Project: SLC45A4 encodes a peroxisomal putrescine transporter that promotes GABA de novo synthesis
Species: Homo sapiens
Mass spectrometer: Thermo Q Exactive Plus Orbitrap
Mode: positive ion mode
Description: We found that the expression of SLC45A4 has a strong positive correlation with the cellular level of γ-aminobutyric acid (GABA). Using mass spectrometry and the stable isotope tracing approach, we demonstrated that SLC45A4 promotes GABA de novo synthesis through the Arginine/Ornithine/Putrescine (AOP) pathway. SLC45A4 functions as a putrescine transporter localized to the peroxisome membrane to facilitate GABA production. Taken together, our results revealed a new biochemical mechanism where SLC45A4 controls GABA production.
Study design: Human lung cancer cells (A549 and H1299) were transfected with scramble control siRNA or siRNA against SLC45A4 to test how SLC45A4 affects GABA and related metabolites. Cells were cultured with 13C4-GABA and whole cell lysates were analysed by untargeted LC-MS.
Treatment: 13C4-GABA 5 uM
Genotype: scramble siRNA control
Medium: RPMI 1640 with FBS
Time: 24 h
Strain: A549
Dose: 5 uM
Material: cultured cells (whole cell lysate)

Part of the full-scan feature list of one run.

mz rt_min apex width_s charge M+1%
645.432 6.58 1.6e5 4 2 94
591.995 6.58 1.1e5 3 - -
738.914 6.58 2.4e5 4 - -
271.972 6.58 2.1e5 11 - -
728.985 6.58 2.0e5 4 - -
838.958 6.58 1.8e5 2 - -
902.920 6.58 1.2e5 3 - -
789.947 6.58 1.1e5 2 - -
809.437 6.59 2.3e5 5 - -
871.949 6.59 1.6e5 2 - -
486.974 6.59 1.5e5 6 - -
392.347 6.59 2.4e5 13 - -
684.486 6.59 2.3e5 7 - -
807.489 6.59 2.3e5 4 - -
900.970 6.59 1.8e5 6 - -
941.972 6.59 1.8e5 6 - -
599.992 6.59 1.6e5 11 - -
973.443 6.59 1.1e5 4 - -
502.940 6.59 1.1e5 4 - -
580.973 6.60 3.0e5 5 - -
187.076 6.60 2.4e5 5 - -
590.001 6.60 2.4e5 8 - -
877.010 6.60 2.3e5 5 - -
826.979 6.60 2.2e5 6 - -
556.510 6.60 2.4e5 6 - -
918.011 6.60 2.2e5 3 - -
687.983 6.60 2.1e5 10 - -
666.944 6.60 1.8e5 3 - -
614.464 6.60 1.2e5 3 - -
75.064 6.60 1.0e5 13 - -
766.488 6.61 2.7e5 6 - -
961.462 6.61 2.4e5 4 - -
707.945 6.61 2.3e5 3 - -
739.020 6.61 1.9e5 6 - -
966.522 6.61 1.6e5 5 - -
549.001 6.61 1.2e5 3 - -
927.024 6.61 2.6e5 6 - -
859.970 6.61 2.6e5 5 - -
256.987 6.61 2.4e5 11 - -
797.957 6.61 2.3e5 9 - -
123.003 6.61 2.3e5 12 - -
575.975 6.61 2.0e5 8 - -
682.019 6.61 1.7e5 4 - -
193.130 6.61 1.4e5 12 - -
135.003 6.61 1.4e5 18 - -
930.492 6.61 1.3e5 2 - -
694.985 6.61 1.3e5 6 - -
884.519 6.62 2.9e5 5 - -
993.005 6.62 2.7e5 8 - -
925.520 6.62 2.6e5 6 - -
639.013 6.62 2.3e5 5 - -
518.013 6.62 2.2e5 7 - -
458.969 6.62 1.7e5 14 - -
769.985 6.62 1.6e5 4 - -
420.994 6.62 1.4e5 5 - -
631.504 6.62 1.4e5 6 - -
569.968 6.62 1.4e5 5 - -
919.005 6.62 1.3e5 2 - -
543.980 6.62 1.2e5 3 - -
877.510 6.62 9.7e4 4 - -
725.487 6.62 2.6e5 4 - -
978.502 6.62 2.1e5 7 - -
602.484 6.62 2.0e5 7 - -
283.014 6.62 1.6e5 2 - -
889.490 6.62 1.6e5 3 - -
625.984 6.62 1.4e5 4 - -
982.973 6.62 1.4e5 6 - -
970.992 6.62 1.3e5 6 - -
814.998 6.63 2.9e5 3 - -
848.490 6.63 1.5e5 5 - -
404.973 6.63 1.1e5 7 - -
643.485 6.63 2.1e5 8 - -
518.988 6.63 1.9e5 7 - -
929.992 6.63 1.8e5 5 - -
591.994 6.63 1.5e5 8 - -
868.988 6.63 1.2e5 3 - -
966.020 6.64 2.9e5 6 - -
227.125 6.64 2.5e5 11 - -
934.965 6.64 2.2e5 7 - -
569.493 6.64 1.9e5 8 - -
478.978 6.64 1.3e5 6 - -
931.940 6.64 3.0e5 11 - -
855.999 6.64 1.9e5 8 - -
745.611 6.64 1.8e5 10 - -
132.003 6.64 1.7e5 13 - -
655.464 6.64 1.5e5 3 - -
244.954 6.64 1.5e5 12 - -
879.961 6.64 1.3e5 6 - -
879.459 6.65 2.9e5 10 - -
268.857 6.65 2.2e5 6 - -
754.507 6.65 2.1e5 2 - -
556.992 6.65 1.7e5 10 - -
932.442 6.65 1.6e5 2 - -
871.948 6.65 1.4e5 3 - -
584.941 6.65 1.4e5 9 - -
573.462 6.65 1.3e5 5 - -
715.954 6.65 2.1e5 6 - -
576.959 6.65 2.1e5 4 - -
888.990 6.66 2.5e5 6 - -
680.989 6.66 2.3e5 11 - -
891.939 6.66 1.4e5 7 - -
84.045 6.66 8.7e4 3 - -
186.913 6.67 2.3e5 6 - -
837.000 6.67 1.8e5 9 - -
830.004 6.67 1.7e5 7 - -
651.495 6.67 1.6e5 4 - -
614.464 6.67 1.5e5 2 - -
787.957 6.67 1.2e5 9 - -
781.967 6.67 1.2e5 5 - -
189.969 6.67 1.1e5 2 - -
444.959 6.67 8.7e4 2 - -
646.983 6.67 2.7e5 11 - -
625.942 6.67 2.3e5 7 - -
984.922 6.67 1.7e5 6 - -
105.027 6.67 1.6e5 2 - -
789.947 6.67 1.4e5 4 - -
606.483 6.67 1.3e5 3 - -
645.935 6.67 1.1e5 2 - -
123.055 6.67 8.5e4 3 - -
523.979 6.68 2.3e5 6 - -
498.954 6.68 2.3e5 5 - -
902.919 6.68 1.8e5 7 - -
494.014 6.68 1.6e5 10 - -
860.961 6.68 1.5e5 5 - -
554.998 6.68 1.5e5 8 - -
608.935 6.68 1.5e5 3 - -
737.467 6.68 1.3e5 2 - -
742.966 6.68 1.3e5 5 - -
173.983 6.68 2.3e5 12 - -
666.944 6.68 2.2e5 6 - -
748.946 6.68 2.0e5 5 - -
509.992 6.68 1.6e5 17 - -
105.061 6.68 1.3e5 14 - -
481.427 6.68 9.5e4 4 - -
605.981 6.69 2.9e5 10 - -
820.915 6.69 2.2e5 7 - -
105.028 6.69 1.7e5 2 - -
502.970 6.69 2.4e5 13 - -
657.017 6.69 2.3e5 11 - -
778.958 6.69 1.9e5 14 - -
943.920 6.69 1.7e5 5 - -
617.962 6.69 1.6e5 8 - -
699.964 6.69 1.6e5 5 - -
740.966 6.69 1.6e5 6 - -
383.142 6.69 1.2e5 3 - -
473.999 6.69 1.0e5 4 - -
190.002 6.70 1.3e5 2 - -
266.975 6.70 7.8e4 3 - -
670.943 6.71 1.9e5 2 - -
830.949 6.71 1.1e5 4 - -
973.443 6.71 1.1e5 5 - -
308.990 6.71 9.7e4 7 - -
302.144 6.71 9.2e4 2 - -
868.954 6.71 2.8e5 9 - -
861.918 6.71 2.7e5 5 2 53
727.435 6.71 2.5e5 3 - -
660.962 6.71 2.1e5 15 - -
541.950 6.71 1.8e5 8 - -
569.968 6.71 1.4e5 4 - -
629.942 6.71 1.4e5 7 - -
444.959 6.71 1.2e5 7 - -
844.982 6.71 1.2e5 3 - -
762.981 6.71 1.2e5 4 - -
377.945 6.71 1.1e5 9 - -
779.916 6.72 2.9e5 6 - -
645.432 6.72 2.2e5 6 2 72
686.434 6.72 2.2e5 5 - -
535.959 6.72 1.9e5 6 - -
79.022 6.72 1.7e5 12 - -
563.431 6.72 1.5e5 5 - -
588.941 6.72 1.3e5 5 - -
104.924 6.72 1.0e5 8 - -
492.907 6.72 2.4e5 7 - -
768.436 6.72 2.1e5 6 - -
674.940 6.72 1.5e5 4 - -
952.938 6.72 1.3e5 7 - -
791.896 6.72 1.1e5 5 - -
955.901 6.72 8.9e4 4 - -
832.897 6.73 2.3e5 7 - -
750.893 6.73 2.1e5 7 - -
592.938 6.73 1.6e5 4 - -
821.907 6.73 1.2e5 4 - -
951.962 6.73 9.5e4 3 - -
686.922 6.73 2.5e5 6 - -
574.909 6.73 2.5e5 6 - -
810.915 6.73 1.7e5 8 - -
261.131 6.73 1.6e5 5 - -
604.431 6.73 1.6e5 7 - -
186.915 6.73 1.4e5 7 - -
739.416 6.73 1.4e5 3 - -
727.930 6.73 1.2e5 6 - -
435.986 6.73 7.4e4 4 - -
656.912 6.74 2.7e5 6 - -
551.936 6.74 2.4e5 3 - -
728.914 6.74 2.0e5 7 - -
500.305 6.74 1.7e5 6 - -
308.933 6.74 1.6e5 11 - -
739.904 6.74 1.6e5 5 - -
633.938 6.74 1.5e5 3 - -
547.940 6.74 1.3e5 3 - -
